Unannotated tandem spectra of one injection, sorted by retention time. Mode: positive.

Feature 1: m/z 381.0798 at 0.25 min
BEGIN PEAKS
201.0188 0.06
203.0528 0.58
204.0573 0.02
219.0279 0.08
381.0793 1.00
END PEAKS

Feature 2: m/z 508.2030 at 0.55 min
BEGIN PEAKS
120.0804 0.86
121.0839 0.09
131.0490 0.04
149.0591 0.07
166.0858 1.00
167.0887 0.12
END PEAKS

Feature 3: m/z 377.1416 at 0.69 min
BEGIN PEAKS
90.0576 0.04
137.0615 0.04
184.0931 0.04
201.1251 0.11
202.1078 0.06
220.1176 0.26
377.1419 1.00
END PEAKS

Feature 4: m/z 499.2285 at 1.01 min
BEGIN PEAKS
144.0790 0.05
146.0588 0.12
159.0929 0.04
188.0709 1.00
189.0728 0.14
205.0961 0.21
206.0967 0.02
END PEAKS

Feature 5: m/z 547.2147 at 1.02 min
BEGIN PEAKS
146.0603 0.15
147.0657 0.02
159.0928 0.06
169.1336 0.02
188.0700 1.00
189.0735 0.12
205.0970 0.31
206.1005 0.04
231.0954 0.02
END PEAKS

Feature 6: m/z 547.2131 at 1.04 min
BEGIN PEAKS
146.0604 0.10
159.0945 0.02
188.0697 1.00
189.0726 0.14
190.0766 0.04
205.0970 0.32
206.1002 0.06
288.1235 0.02
END PEAKS

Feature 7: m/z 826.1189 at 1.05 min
BEGIN PEAKS
188.0699 0.24
189.0751 0.03
205.0966 0.14
540.0060 0.02
622.0295 1.00
623.0309 0.09
624.0342 0.02
END PEAKS

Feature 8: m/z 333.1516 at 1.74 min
BEGIN PEAKS
105.0348 0.03
149.0602 0.22
171.1000 0.03
333.1514 1.00
END PEAKS

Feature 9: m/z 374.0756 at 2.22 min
BEGIN PEAKS
117.0331 0.06
135.0436 0.19
143.0014 0.03
145.0291 0.15
161.0109 0.05
163.0383 1.00
164.0426 0.12
213.0097 0.04
231.0169 0.03
249.0273 0.06
255.0184 0.07
267.0375 0.04
273.0269 0.19
274.0289 0.03
END PEAKS

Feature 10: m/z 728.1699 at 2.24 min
BEGIN PEAKS
163.0386 0.53
164.0423 0.06
215.0527 0.03
355.1017 0.08
359.0742 0.03
374.0761 0.07
377.0842 1.00
378.0880 0.13
411.0628 0.02
429.0727 0.03
585.1132 0.05
END PEAKS

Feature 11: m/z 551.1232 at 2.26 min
BEGIN PEAKS
135.0439 0.05
145.0267 0.05
163.0385 1.00
164.0422 0.09
195.0873 0.15
231.0156 0.04
273.0278 0.06
374.0765 0.06
393.0481 0.04
405.0746 0.05
411.0595 0.14
412.0705 0.03
429.0698 0.18
447.0846 0.04
END PEAKS

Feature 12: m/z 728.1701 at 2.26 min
BEGIN PEAKS
163.0382 0.41
164.0413 0.05
215.0520 0.02
355.1019 0.06
374.0757 0.07
377.0843 1.00
378.0883 0.12
429.0714 0.03
585.1154 0.04
END PEAKS

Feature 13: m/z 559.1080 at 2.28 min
BEGIN PEAKS
145.0276 0.05
163.0395 1.00
164.0436 0.09
302.9726 0.05
377.0827 0.18
378.9857 0.04
409.0204 0.15
410.0239 0.04
END PEAKS

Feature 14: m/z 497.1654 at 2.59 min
BEGIN PEAKS
140.0670 0.03
202.0582 0.03
317.0797 0.11
497.1617 1.00
END PEAKS

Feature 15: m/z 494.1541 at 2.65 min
BEGIN PEAKS
87.0437 0.05
115.0374 0.11
131.0486 1.00
132.0525 0.06
133.0473 0.11
163.0742 0.33
164.0783 0.06
177.0043 0.05
202.0579 0.15
219.0165 0.07
266.0697 0.09
317.0830 0.33
351.0560 0.05
365.1208 0.06
END PEAKS

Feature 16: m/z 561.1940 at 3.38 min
BEGIN PEAKS
129.1011 0.13
131.0468 0.05
143.1157 0.11
163.0749 0.05
171.1067 0.06
185.1675 0.10
293.1703 0.80
294.1730 0.16
337.1033 0.06
351.0980 0.08
365.1200 0.05
399.1402 0.19
561.1940 1.00
END PEAKS

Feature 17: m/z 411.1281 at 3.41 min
BEGIN PEAKS
103.0543 0.08
131.0482 1.00
132.0508 0.11
145.0615 0.05
163.0758 0.59
164.0774 0.05
175.0730 0.21
176.0781 0.04
189.0901 0.04
191.0800 0.08
217.0845 0.04
271.0917 0.04
307.1280 0.04
409.1083 0.09
END PEAKS

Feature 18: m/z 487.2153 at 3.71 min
BEGIN PEAKS
120.0772 0.03
129.1004 0.03
136.0771 0.03
137.0948 0.02
140.0670 0.02
141.0552 0.02
212.1336 0.02
215.0533 0.02
333.0794 0.03
335.0968 0.12
449.1724 0.03
467.1833 0.04
485.1974 0.10
487.2133 1.00
END PEAKS

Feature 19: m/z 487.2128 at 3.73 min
BEGIN PEAKS
129.1024 0.05
155.0780 0.04
171.1102 0.06
335.0934 0.17
403.1523 0.08
468.1906 0.04
485.1996 0.08
487.2137 1.00
END PEAKS

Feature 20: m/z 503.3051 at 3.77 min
BEGIN PEAKS
137.0589 1.00
161.0586 0.23
175.0743 0.30
187.0730 0.15
199.0732 0.18
251.1061 0.36
263.1079 0.15
279.0976 0.28
291.1005 0.25
311.1272 0.55
323.1248 0.16
389.1476 0.14
431.1555 0.14
501.2277 0.41
END PEAKS

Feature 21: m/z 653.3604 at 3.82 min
BEGIN PEAKS
110.0708 0.41
197.1007 0.07
225.0987 0.07
310.1503 0.39
311.1528 0.09
320.1333 0.31
337.1068 0.07
338.1443 1.00
339.1473 0.19
423.2315 0.10
451.2273 0.51
452.2369 0.12
550.2977 0.19
653.3629 0.15
END PEAKS

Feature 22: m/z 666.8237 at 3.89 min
BEGIN PEAKS
104.0522 0.10
129.1016 0.51
146.0630 0.39
174.0580 0.15
186.1226 0.30
373.2541 0.10
472.3206 0.38
473.3290 0.14
487.2646 0.12
516.2802 0.14
580.2968 0.12
587.3542 0.16
622.0244 0.58
666.8245 1.00
END PEAKS

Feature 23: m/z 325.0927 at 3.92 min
BEGIN PEAKS
86.0971 0.06
131.0477 0.10
135.0835 0.07
136.0719 0.12
137.0590 1.00
152.9860 0.07
163.0788 0.08
175.0727 0.08
197.0122 0.10
201.0086 0.11
210.0713 0.07
215.0237 0.07
237.0247 0.19
283.0881 0.11
END PEAKS

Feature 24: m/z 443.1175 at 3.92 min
BEGIN PEAKS
85.0296 0.04
123.0419 0.04
127.0397 0.06
129.0975 0.07
136.0739 0.04
147.1140 0.05
149.0580 0.11
167.0695 0.10
177.0538 0.31
181.0852 0.06
187.1403 0.04
195.0643 1.00
196.0706 0.09
441.1569 0.05
END PEAKS

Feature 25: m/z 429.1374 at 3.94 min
BEGIN PEAKS
81.0340 0.05
85.0290 0.06
87.0079 0.05
109.0266 0.08
127.0372 0.12
129.0190 0.04
129.1030 0.04
145.0490 0.06
145.1010 0.05
159.0302 0.09
159.0872 0.06
181.0856 1.00
182.0865 0.12
183.1015 0.04
END PEAKS

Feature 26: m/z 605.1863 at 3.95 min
BEGIN PEAKS
105.0677 0.06
131.0471 0.09
133.0635 0.19
137.0596 0.06
151.0386 0.28
161.0590 1.00
162.0626 0.16
163.0761 0.04
165.0552 0.04
187.0766 0.04
195.0663 0.10
196.0701 0.05
201.1233 0.05
219.0995 0.12
END PEAKS

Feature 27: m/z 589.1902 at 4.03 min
BEGIN PEAKS
127.0400 0.10
137.0587 1.00
138.0629 0.11
161.0571 0.16
175.0734 0.44
251.1050 0.32
263.1016 0.09
279.1013 0.40
280.1041 0.15
291.1004 0.23
292.1051 0.12
311.1264 0.57
312.1285 0.21
323.1253 0.33
END PEAKS

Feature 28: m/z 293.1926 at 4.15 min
BEGIN PEAKS
72.0813 0.25
120.0812 0.11
175.0652 0.10
189.0788 0.12
193.1190 0.09
194.0830 0.11
202.1245 0.13
207.0907 0.17
212.0948 0.33
230.1045 1.00
231.1087 0.12
248.1149 0.99
249.1179 0.12
257.1179 0.12
END PEAKS

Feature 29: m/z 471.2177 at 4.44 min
BEGIN PEAKS
154.0321 0.02
177.0085 0.02
210.0548 0.02
215.0460 0.08
257.0450 0.02
308.1792 0.02
313.0840 0.02
335.0914 0.02
348.1642 0.03
366.1741 0.02
451.1921 0.04
469.1956 0.03
469.2255 0.03
471.2188 1.00
END PEAKS

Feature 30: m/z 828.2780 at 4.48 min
BEGIN PEAKS
121.0274 0.09
127.0293 0.06
136.0745 0.05
291.0991 0.15
292.0989 0.04
323.1268 0.38
324.1258 0.11
461.1610 0.06
725.2144 0.36
726.1964 0.09
784.2905 1.00
785.2923 0.57
786.2935 0.17
828.2883 0.06
END PEAKS

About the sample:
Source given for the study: food metagenome
Mass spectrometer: maXis
Preparation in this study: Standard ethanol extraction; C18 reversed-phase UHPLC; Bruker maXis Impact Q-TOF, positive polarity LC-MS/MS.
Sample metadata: material: carrot; extract: ethanol; method: C18 RP-UHPLC, positive mode, maXis Impact; treatment: raw
Title: GFOP - Food - Plate12 fruit vegetable
Tags: Global FoodOmics, food, fruit, vegetable, GFOP, metabolome
Repository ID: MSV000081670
